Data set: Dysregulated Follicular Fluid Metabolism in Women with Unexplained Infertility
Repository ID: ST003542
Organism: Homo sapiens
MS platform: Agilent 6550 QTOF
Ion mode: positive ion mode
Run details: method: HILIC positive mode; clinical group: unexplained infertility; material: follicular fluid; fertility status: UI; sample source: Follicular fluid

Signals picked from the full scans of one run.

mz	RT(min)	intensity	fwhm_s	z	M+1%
100.1108	6.36	4.9e3	179	-	-
548.3170	6.36	4.7e3	21	-	-
348.1924	6.36	4.7e3	74	-	-
307.1668	6.36	4.5e3	793	-	-
317.1915	6.36	4.3e3	12	-	-
296.1694	6.36	4.3e3	16	-	-
677.3610	6.36	4.3e3	12	-	-
545.2714	6.36	4.3e3	22	-	-
238.1102	6.36	4.2e3	196	-	-
245.1579	6.36	4.1e3	210	-	-
225.1683	6.36	4.1e3	119	-	-
157.0960	6.36	4.1e3	311	-	-
316.2040	6.36	4.0e3	215	-	-
334.1394	6.36	4.0e3	696	-	-
202.1158	6.36	3.8e3	359	-	-
479.2955	6.36	3.6e3	12	-	-
280.1727	6.36	3.4e3	78	-	-
406.2430	6.41	6.3e3	51	-	-
622.3178	6.41	6.1e3	22	-	-
564.3111	6.41	6.0e3	43	-	-
649.3647	6.41	4.0e3	28	-	-
650.3544	6.41	3.3e3	30	-	-
474.2632	6.41	2.9e3	44	-	-
154.1322	6.47	6.1e3	38	-	-
695.3702	6.47	5.7e3	19	-	-
325.1911	6.47	5.7e3	51	-	-
202.1781	6.47	4.2e3	306	-	-
351.2018	6.52	6.0e3	74	-	-
811.5962	6.52	5.4e3	73	1	60
311.1946	6.52	5.3e3	625	-	-
808.5753	6.52	4.4e3	77	-	-
811.6599	6.52	4.1e3	69	-	-
761.5799	6.52	4.0e3	73	-	-
477.1895	6.52	3.9e3	19	-	-
168.1112	6.52	2.9e3	355	-	-
389.2316	6.52	2.8e3	15	-	-
651.3768	6.60	4.9e3	44	-	-
203.1474	6.60	4.8e3	86	-	-
785.5797	6.60	3.6e3	70	-	-
439.2667	6.60	3.5e3	43	-	-
544.3473	6.60	3.5e3	93	-	-
169.0953	6.60	3.4e3	307	-	-
376.2292	6.60	3.4e3	24	-	-
787.6603	6.60	3.3e3	70	-	-
639.3775	6.60	3.1e3	43	-	-
347.7140	6.60	3.0e3	19	-	-
304.2972	6.60	2.8e3	190	-	-
788.6040	6.60	2.5e3	35	-	-
602.3522	6.67	6.5e3	160	-	-
155.0802	6.67	6.5e3	781	-	-
554.3258	6.67	6.0e3	63	-	-
814.6794	6.67	4.0e3	85	-	-
516.3179	6.67	3.9e3	132	-	-
368.2247	6.67	3.7e3	39	-	-
665.4542	6.67	2.9e3	160	-	-
514.3180	6.67	2.9e3	90	-	-
721.4986	6.67	2.8e3	66	-	-
680.4731	6.67	2.7e3	109	-	-
192.1211	6.72	5.3e3	614	-	-
625.3624	6.72	4.7e3	47	-	-
600.3523	6.72	4.6e3	148	-	-
164.0898	6.72	4.2e3	31	-	-
312.2002	6.72	4.1e3	241	-	-
243.1427	6.72	3.4e3	607	-	-
696.4012	6.72	2.8e3	19	-	-
821.4073	6.72	2.7e3	62	-	-
294.1503	6.78	4.5e3	92	-	-
413.2491	6.78	3.2e3	42	-	-
276.1413	6.86	5.4e3	23	-	-
566.5642	6.86	4.0e3	174	-	-
257.1578	6.86	3.0e3	475	-	-
575.3228	6.86	2.9e3	102	-	-
483.2888	6.92	6.3e3	63	1	45
189.1226	6.92	6.0e3	20	-	-
220.1524	6.92	4.7e3	156	-	-
432.2740	6.92	3.8e3	633	-	-
339.1843	6.92	3.7e3	98	-	-
609.3714	6.92	3.6e3	54	-	-
347.1302	6.92	3.2e3	31	-	-
434.2700	6.92	2.9e3	24	-	-
505.3080	6.92	2.8e3	27	-	-
603.3522	6.92	2.7e3	114	-	-
381.0785	6.98	6.3e3	121	-	-
218.2183	6.98	6.2e3	62	-	-
497.3057	6.98	5.1e3	54	-	-
412.2492	6.98	5.0e3	35	-	-
462.1037	6.98	4.9e3	144	-	-
281.0292	6.98	4.7e3	608	-	-
278.1200	6.98	3.6e3	19	-	-
683.1568	6.98	3.3e3	98	-	-
341.2169	6.98	3.3e3	24	-	-
378.1649	6.98	2.7e3	325	-	-
363.0934	6.98	2.6e3	258	-	-
464.1023	7.05	2.8e3	97	-	-
587.3347	7.05	2.7e3	66	-	-
482.1249	7.05	2.6e3	133	-	-
141.1002	7.05	2.6e3	152	-	-
184.1061	7.11	5.5e3	302	-	-
339.0318	7.11	4.5e3	376	-	-
206.1368	7.11	2.7e3	46	-	-
